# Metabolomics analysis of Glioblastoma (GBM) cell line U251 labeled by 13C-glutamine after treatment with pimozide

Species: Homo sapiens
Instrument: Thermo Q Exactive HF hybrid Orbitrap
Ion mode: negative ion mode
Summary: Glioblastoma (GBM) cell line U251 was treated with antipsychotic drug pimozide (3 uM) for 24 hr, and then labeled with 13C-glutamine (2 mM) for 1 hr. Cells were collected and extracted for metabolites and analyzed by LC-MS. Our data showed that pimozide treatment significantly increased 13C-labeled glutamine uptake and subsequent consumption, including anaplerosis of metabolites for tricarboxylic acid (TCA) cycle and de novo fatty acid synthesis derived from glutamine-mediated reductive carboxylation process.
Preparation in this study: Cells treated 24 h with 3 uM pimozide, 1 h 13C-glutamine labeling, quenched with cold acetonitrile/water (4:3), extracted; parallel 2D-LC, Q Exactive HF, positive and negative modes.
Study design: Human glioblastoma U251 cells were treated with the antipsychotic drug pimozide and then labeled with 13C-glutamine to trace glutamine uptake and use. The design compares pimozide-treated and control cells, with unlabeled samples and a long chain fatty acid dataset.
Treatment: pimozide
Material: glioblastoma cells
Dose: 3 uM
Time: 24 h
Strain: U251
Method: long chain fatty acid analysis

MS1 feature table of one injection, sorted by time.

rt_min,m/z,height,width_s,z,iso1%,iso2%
11.78,554.384,2.4e5,3,1,32,-
11.78,373.046,3.3e5,3,-,-,-
11.78,337.152,1.6e5,4,-,-,-
11.78,248.080,1.4e5,10,2,37,-
11.78,634.474,1.4e5,3,1,49,-
11.79,393.105,3.3e5,3,-,-,-
11.79,216.854,7.8e4,3,-,-,-
11.79,587.366,4.1e5,3,1,34,-
11.79,218.960,7.9e4,6,-,-,-
11.79,361.167,4.5e5,5,-,-,-
11.79,386.139,1.4e5,3,1,18,-
11.79,375.183,2.9e5,6,-,-,-
11.79,609.349,1.9e5,4,1,29,-
11.79,476.315,1.0e5,6,-,-,-
11.80,394.107,8.2e4,3,-,-,-
11.80,235.134,1.6e5,3,1,12,-
11.80,378.158,1.2e5,5,-,-,-
11.80,371.245,1.3e5,3,-,-,-
11.81,475.342,9.9e4,5,1,25,-
11.81,512.290,7.8e4,7,-,-,-
11.81,399.276,1.8e5,3,1,22,-
11.81,385.259,1.7e5,3,-,-,-
11.81,590.365,8.1e4,1,-,-,-
11.81,441.253,5.7e5,4,1,27,5
11.81,711.419,2.8e5,6,1,39,-
11.81,362.170,9.4e4,4,-,-,-
11.82,725.435,3.0e5,6,1,41,-
11.82,608.385,2.1e5,3,-,-,-
11.82,775.501,1.4e5,3,-,-,-
11.82,589.364,2.1e5,3,-,-,-
11.82,660.350,9.3e4,2,-,-,-
11.82,310.239,7.7e4,2,-,-,-
11.82,361.260,2.6e5,3,1,22,23
11.83,313.238,2.8e5,3,1,21,-
11.83,650.409,1.4e5,2,1,41,-
11.83,674.366,1.3e5,3,1,37,-
11.83,664.293,1.2e5,3,1,59,-
11.83,562.312,2.0e5,3,1,27,-
11.83,774.499,3.0e5,3,-,-,-
11.83,347.244,2.2e5,3,1,26,25
11.83,560.299,2.0e5,6,-,-,-
11.83,341.271,1.8e5,3,1,15,-
11.83,580.237,1.8e5,3,1,35,-
11.83,489.359,1.2e5,5,-,-,-
11.84,728.529,1.5e5,3,-,-,-
11.85,616.364,8.2e4,4,-,-,-
11.85,477.347,1.0e5,3,1,19,-
11.85,321.243,1.5e5,3,1,30,-
11.86,478.295,1.6e5,3,-,-,-
11.86,220.961,7.7e4,16,-,-,-
11.86,266.140,7.9e4,1,-,-,-
11.86,227.202,1.5e5,3,-,-,-
11.86,662.366,8.3e4,3,1,28,-
11.86,652.294,7.9e4,2,-,-,-
11.87,633.306,1.1e5,8,-,-,-
11.87,283.228,1.2e5,5,-,-,-
11.87,508.305,2.0e5,9,-,-,-
11.87,390.265,1.6e5,3,-,-,-
11.87,221.155,1.1e5,5,-,-,-
11.87,207.167,1.7e5,4,-,-,-
11.87,437.292,8.8e4,3,-,-,-
11.88,263.165,8.0e4,4,-,-,-
11.88,577.348,2.6e5,3,1,40,-
11.88,278.184,9.5e4,32,-,-,-
11.88,637.353,8.5e4,2,-,-,-
11.88,664.381,2.5e5,3,-,-,-
11.88,559.292,1.2e5,3,-,-,-
11.88,563.345,7.9e4,2,-,-,-
11.88,545.273,1.4e5,4,-,-,-
11.88,612.390,1.2e5,3,1,40,-
11.88,251.166,9.7e4,3,-,-,-
11.89,249.186,9.4e4,3,-,-,-
11.89,213.150,8.7e4,9,-,-,-
11.89,650.366,4.8e5,3,1,33,-
11.89,636.355,2.4e5,2,-,-,-
11.89,508.341,2.4e5,3,-,-,-
11.89,597.423,9.7e4,2,-,-,-
11.89,665.386,7.7e4,2,-,-,-
11.89,640.294,3.8e5,3,1,43,16
11.89,558.334,2.0e5,3,-,-,-
11.89,411.328,1.8e5,3,-,-,-
11.90,311.259,3.5e5,3,1,21,-
11.90,596.301,2.3e5,5,-,-,-
11.90,587.311,1.0e5,5,-,-,-
11.91,552.367,2.2e5,4,1,31,-
11.91,768.471,9.0e4,2,-,-,-
11.91,537.302,9.7e4,8,-,-,-
11.92,754.455,1.6e5,3,-,-,-
11.92,343.172,8.0e4,3,-,-,-
11.92,538.352,2.9e5,4,1,33,-
11.92,344.173,1.8e5,9,-,-,-
11.92,586.309,4.3e5,9,-,-,-
11.93,451.247,1.7e5,15,-,-,-
11.93,485.397,8.3e4,2,-,-,-
11.93,324.193,1.3e5,10,-,-,-
11.93,471.381,9.1e4,3,1,34,-
11.94,609.306,1.6e5,6,1,39,-
11.94,570.284,9.2e4,12,-,-,-
11.94,303.164,7.8e4,9,-,-,-
11.95,577.362,1.6e5,3,-,-,-
11.95,563.346,1.4e5,3,1,27,-
11.95,302.168,2.5e5,9,-,-,-
11.95,363.186,1.6e5,9,1,28,-
11.95,578.352,9.0e4,3,-,-,-
11.95,729.459,8.5e4,3,-,-,-
11.96,337.143,1.0e5,6,-,-,-
11.96,493.314,7.7e4,3,-,-,-
11.96,480.273,2.5e5,10,-,-,-
11.96,666.406,1.3e5,1,-,-,-
11.96,594.283,5.3e5,5,1,40,-
11.96,652.382,1.8e5,9,-,-,-
11.96,669.327,1.6e5,6,1,39,-
11.96,672.227,1.4e5,5,-,-,-
11.96,527.280,1.4e5,6,-,-,-
11.96,558.291,8.5e4,5,-,-,-
11.96,608.356,9.1e4,3,1,53,-
11.97,676.424,2.2e5,3,-,-,-
11.97,554.326,1.6e5,3,1,34,-
11.97,557.290,2.1e5,6,-,-,-
11.98,371.245,3.1e5,3,-,-,-
11.98,677.427,8.6e4,2,-,-,-
11.98,419.055,8.5e4,2,-,-,-
11.98,385.260,2.9e5,3,-,-,-
11.98,662.409,1.1e5,5,-,-,-
11.98,622.414,1.9e5,2,-,-,-
11.98,671.323,1.8e5,4,-,-,-
11.99,301.266,1.0e5,5,-,-,-
11.99,368.130,1.0e5,3,-,-,-
11.99,285.244,8.3e4,4,-,-,-
12.00,354.114,8.6e4,3,-,-,-
12.00,527.358,1.1e5,2,1,35,-
12.00,413.308,9.5e4,3,-,-,-
12.00,237.186,8.8e4,3,-,-,-
12.00,229.200,5.7e5,3,1,12,-
12.00,480.310,3.5e5,3,1,26,-
12.00,231.206,2.2e5,3,-,-,-
12.00,690.440,2.0e5,3,1,36,-
12.00,241.160,9.8e4,5,-,-,-
12.01,705.326,8.0e4,3,-,-,-
12.02,346.145,9.8e4,2,-,-,-
12.02,404.303,1.5e5,3,-,-,-
12.02,257.212,4.3e5,3,1,17,-
12.02,611.322,2.6e5,4,1,31,-
12.02,367.190,8.7e4,3,-,-,-
12.02,528.311,4.0e5,3,1,29,-
12.02,345.208,1.0e5,3,-,-,-
12.02,642.381,7.8e4,3,1,42,-
12.03,397.273,8.3e4,3,-,-,-
12.04,295.228,3.7e5,4,1,19,-
12.04,365.273,8.6e4,3,-,-,-
12.04,317.213,9.5e4,3,-,-,-
12.05,347.244,4.8e5,3,1,21,21
12.05,556.305,3.1e5,3,1,29,-
12.05,586.316,1.7e5,5,-,-,-
12.05,321.244,1.6e5,3,1,24,-
12.05,373.165,8.6e4,6,-,-,-
12.05,485.279,2.8e5,5,1,27,-
12.06,342.265,5.4e5,3,1,20,-
12.06,583.382,1.1e5,3,-,-,-
12.07,283.228,1.0e5,8,-,-,-
12.07,374.292,4.3e5,3,1,24,-
12.07,543.271,1.7e5,9,-,-,-
12.07,609.216,1.6e5,5,-,-,-
12.07,367.263,1.2e5,2,-,-,-
12.07,664.379,1.1e5,5,-,-,-
12.07,388.307,1.1e5,3,-,-,-
12.07,339.200,5.3e5,8,1,23,-
12.07,409.308,4.5e5,3,1,25,-
12.07,511.294,4.0e5,10,1,21,23
12.07,729.325,3.9e5,4,1,39,12
12.07,715.310,3.3e5,4,1,39,-
12.07,747.246,3.0e5,4,1,50,17
12.07,630.379,2.2e5,2,1,40,-
12.07,354.247,1.8e5,10,1,29,-
12.07,666.399,1.6e5,9,-,-,-
12.07,497.168,9.6e4,6,1,18,-
12.07,430.391,7.8e4,3,-,-,-
12.08,616.364,3.4e5,3,1,35,-
12.08,645.308,1.5e5,6,1,56,-
12.08,374.140,8.5e4,3,-,-,-
12.08,434.144,4.0e5,4,-,-,-
12.09,706.433,1.6e5,8,-,-,-
12.09,693.421,1.1e5,8,1,43,-
12.10,680.415,1.1e5,8,-,-,-
12.11,768.470,9.5e4,4,1,27,-
12.11,384.276,2.1e5,3,-,-,-
12.11,368.281,9.1e4,3,-,-,-
12.11,754.454,1.4e5,4,1,44,-
12.12,563.313,1.5e5,3,-,-,-
12.12,550.304,8.9e4,3,-,-,-
12.12,483.317,3.4e5,3,1,16,-
12.13,581.237,3.3e5,3,1,30,-
12.13,214.190,1.2e5,7,-,-,-
12.13,243.197,1.0e5,3,-,-,-
12.13,352.177,9.1e4,3,-,-,-
12.13,306.171,7.7e4,2,-,-,-
12.13,630.301,8.2e4,3,-,-,-
12.14,678.399,1.4e5,9,-,-,-
12.15,414.269,2.4e5,3,1,34,-
12.15,578.362,1.0e5,3,-,-,-
12.15,321.244,8.1e4,2,-,-,-
12.15,554.287,2.0e5,4,-,-,-
12.15,467.313,7.9e4,2,-,-,-
12.15,276.161,3.1e5,3,1,20,-
12.15,229.199,1.3e5,3,-,-,-
12.15,323.145,1.1e5,2,-,-,-
12.15,540.338,8.5e4,2,-,-,-
12.16,636.353,2.3e5,4,1,42,-
12.16,564.349,1.0e5,2,-,-,-
12.16,388.307,8.8e4,2,-,-,-
12.16,531.329,4.0e5,3,1,20,-
12.16,273.186,2.0e5,3,-,-,-
12.16,557.291,1.9e5,3,1,32,-
12.16,529.305,1.1e5,4,-,-,-
12.16,397.307,8.3e4,2,-,-,-
12.17,612.390,1.8e5,4,-,-,-
12.17,196.026,1.2e5,7,-,-,-
12.17,377.201,8.4e4,2,-,-,-
12.17,748.554,7.7e4,2,-,-,-
12.17,640.294,3.7e5,5,1,43,-
12.17,477.344,2.5e5,3,1,31,-
12.17,323.260,2.3e5,3,-,-,-
12.17,428.285,1.0e5,2,-,-,-
12.18,520.349,4.1e5,3,-,-,-
12.18,521.353,1.3e5,3,-,-,-
12.19,327.255,1.2e5,3,-,-,-
12.20,554.328,4.0e5,3,1,30,-
12.20,479.278,1.3e5,5,-,-,-
12.20,665.384,8.6e4,2,-,-,-
12.20,772.554,1.4e5,2,-,-,-
12.21,664.376,2.2e5,4,-,-,-
12.21,371.291,1.0e5,4,-,-,-
12.21,558.335,1.8e5,5,-,-,-
12.21,650.368,4.6e5,5,1,40,-
12.21,619.383,3.0e5,3,1,28,-
12.21,535.296,2.4e5,5,-,-,-
12.21,300.263,9.8e4,2,-,-,-
12.21,578.363,2.1e5,3,1,26,-
12.23,534.292,3.7e5,5,-,-,-
12.23,692.416,3.1e5,8,1,37,-
12.23,381.247,2.8e5,3,-,-,-
12.23,676.423,7.8e4,2,-,-,-
12.23,370.261,3.7e5,3,1,22,7
12.23,393.172,2.2e5,13,-,-,-
12.23,706.432,1.5e5,10,1,46,-
12.23,264.161,1.2e5,3,-,-,-
12.23,328.183,1.2e5,12,-,-,-
12.23,649.329,8.4e4,3,-,-,-
12.24,294.244,1.2e5,3,-,-,-
12.24,549.303,5.3e5,7,1,20,-
12.24,642.380,2.9e5,2,1,38,-
12.24,433.311,1.1e5,3,1,20,-
12.24,414.268,1.7e5,3,1,30,-
12.24,656.395,1.9e5,3,1,42,-
12.24,347.260,9.4e4,3,-,-,-
12.25,497.232,1.1e5,2,-,-,-
12.25,723.502,9.3e4,3,1,54,-
12.25,546.282,2.0e5,6,-,-,-
12.25,575.286,8.2e4,2,-,-,-
12.25,239.060,2.2e5,6,-,-,-
12.25,460.303,1.1e5,3,-,-,-
12.25,638.331,9.4e4,4,-,-,-
12.25,561.266,8.6e4,3,1,45,-
12.25,384.276,2.2e5,5,-,-,-
12.25,556.269,9.6e4,4,-,-,-
12.25,735.247,7.9e4,3,-,-,-
12.26,311.169,1.1e5,19,-,-,-
12.26,637.327,5.4e5,4,-,-,-
12.26,717.325,1.2e5,4,-,-,-
12.26,425.110,9.2e4,12,-,-,-
12.26,388.156,8.3e4,3,-,-,-
12.27,407.189,1.4e5,13,-,-,-
12.27,506.361,1.0e5,7,-,-,-
12.27,405.286,2.4e5,3,1,25,-
12.27,419.302,1.8e5,3,1,25,-
12.27,476.315,1.6e5,5,-,-,-
12.27,703.309,9.6e4,3,1,22,-
12.27,545.277,9.7e4,3,-,-,-
12.27,319.228,1.8e5,3,1,22,-
12.28,524.348,1.7e5,2,1,29,-
12.28,570.286,1.1e5,6,-,-,-
12.28,497.280,8.7e4,10,-,-,-
12.28,298.247,4.7e5,8,-,-,-
12.28,519.274,1.1e5,8,1,40,-
12.28,521.337,1.1e5,4,-,-,-
12.28,333.221,7.7e4,4,-,-,-
12.28,385.307,8.3e4,6,-,-,-
12.30,537.303,2.0e5,17,-,-,-
12.30,494.325,1.1e5,3,-,-,-
12.30,370.145,9.3e4,3,-,-,-
12.30,478.266,8.1e4,8,-,-,-
12.30,650.443,2.9e5,3,1,38,-
12.30,392.281,8.3e4,3,-,-,-
12.30,430.297,1.5e5,3,-,-,-
12.31,521.289,1.1e5,4,-,-,-
12.31,416.281,2.6e5,3,1,38,-
12.31,666.401,1.9e5,8,1,47,-
12.31,676.380,1.1e5,4,-,-,-
12.31,591.379,1.2e5,3,1,42,-
12.31,648.390,8.6e4,2,-,-,-
12.32,506.289,3.3e5,4,-,-,-
12.32,505.354,2.1e5,3,-,-,-
12.32,699.248,1.9e5,6,-,-,-
12.32,666.308,7.8e4,3,-,-,-
12.32,519.369,3.2e5,3,-,-,-
12.32,681.327,1.9e5,7,-,-,-
12.32,438.269,3.7e5,3,1,27,11
12.33,667.309,2.0e5,6,1,33,-
12.33,597.306,1.5e5,16,-,-,-
12.33,431.292,3.8e5,3,1,28,-
12.33,353.146,1.3e5,5,-,-,-
12.33,520.375,1.3e5,3,-,-,-
12.33,638.406,8.5e4,7,-,-,-
12.33,680.417,1.5e5,9,-,-,-
12.33,538.314,1.2e5,8,-,-,-
12.33,507.293,9.2e4,3,-,-,-
12.33,700.250,8.6e4,5,-,-,-
12.34,300.263,9.9e4,3,-,-,-
12.34,625.328,5.9e5,10,-,-,-
12.34,299.260,4.5e5,3,-,-,-
12.34,278.185,7.7e4,18,-,-,-
12.35,705.325,1.5e5,9,1,38,-
12.35,723.248,1.4e5,7,-,-,-
12.35,626.330,1.2e5,9,-,-,-
12.36,548.431,8.9e4,3,1,39,-
12.36,521.334,1.7e5,3,-,-,-
12.36,333.221,1.1e5,4,-,-,-
12.37,692.416,2.0e5,8,-,-,-
12.37,271.192,1.7e5,4,-,-,-
12.37,535.348,1.5e5,3,-,-,-
12.38,678.398,1.2e5,7,-,-,-
12.38,347.260,1.3e5,3,1,31,-
12.38,606.379,1.2e5,3,1,32,-
12.39,598.314,3.3e5,3,-,-,-
12.39,630.252,1.1e5,3,1,47,-
12.39,613.331,1.0e5,7,-,-,-
12.39,439.272,7.7e4,3,1,44,-
12.39,341.214,1.1e5,3,-,-,-
12.41,505.390,2.2e5,3,1,31,-
12.41,234.976,1.0e5,20,-,-,-
12.41,519.406,1.9e5,3,1,37,-
12.41,251.203,1.2e5,4,-,-,-
12.41,508.341,1.1e5,3,-,-,-
12.41,400.307,1.0e5,3,-,-,-
12.41,389.282,8.1e4,3,-,-,-
12.41,381.247,5.7e5,3,1,25,-
12.41,521.277,1.7e5,7,-,-,-
12.41,402.323,1.5e5,3,1,24,-
12.41,336.255,8.7e4,3,-,-,-
12.42,388.307,2.3e5,3,1,22,-
12.42,321.244,1.3e5,6,-,-,-
12.42,375.267,9.3e4,3,-,-,-
12.42,387.276,6.0e5,3,1,21,-
12.43,285.244,3.8e5,3,1,20,-
12.43,323.260,1.7e5,3,1,24,-
12.43,370.145,8.5e4,6,-,-,-
12.44,686.367,1.4e5,3,1,43,-
12.44,459.349,1.1e5,3,1,36,-
12.44,714.399,9.9e4,2,-,-,-
12.44,615.380,2.8e5,3,-,-,-
12.44,700.382,2.5e5,3,1,38,-
12.44,558.356,8.7e4,3,1,48,-
12.44,608.347,8.2e4,3,-,-,-
12.45,690.310,1.8e5,3,-,-,-
12.45,593.340,1.0e5,3,-,-,-
12.45,229.200,8.6e4,3,-,-,-
12.45,616.383,1.0e5,3,-,-,-
12.45,521.332,9.5e4,3,-,-,-
12.45,723.373,9.2e4,3,1,46,-
12.46,466.330,2.9e5,3,1,29,-
12.46,535.348,8.8e4,3,-,-,-
12.46,649.339,2.7e5,3,-,-,-
12.47,513.302,3.2e5,4,-,-,-
12.47,591.292,2.5e5,5,1,32,-
12.47,515.309,1.4e5,4,-,-,-
12.47,691.310,1.4e5,11,1,43,-
12.47,648.293,9.8e4,2,-,-,-
12.47,577.276,2.9e5,5,1,22,-
12.47,705.326,1.3e5,2,1,35,-
12.47,626.327,1.1e5,3,-,-,-
12.47,397.260,1.7e5,3,1,25,-
12.47,713.355,1.1e5,3,-,-,-
12.47,411.275,1.8e5,3,1,26,-
12.47,723.248,1.2e5,2,1,46,-
12.47,650.340,1.0e5,2,-,-,-
12.48,505.354,2.3e5,3,-,-,-
12.48,673.342,1.8e5,2,1,48,-
12.48,519.369,4.2e5,3,1,43,-
12.48,497.167,1.0e5,5,-,-,-
12.48,465.319,9.9e4,3,-,-,-
12.48,323.145,9.4e4,3,-,-,-
12.48,315.254,1.5e5,4,-,-,-
12.48,606.380,1.2e5,3,-,-,-
12.49,464.314,2.9e5,3,-,-,-
12.49,248.080,2.0e5,7,-,-,-
12.49,433.103,3.6e5,3,1,39,22
12.49,387.098,3.4e5,3,1,43,23
12.50,412.343,1.3e5,4,-,-,-
12.50,633.216,1.1e5,3,1,45,-
12.50,648.389,7.7e4,2,-,-,-
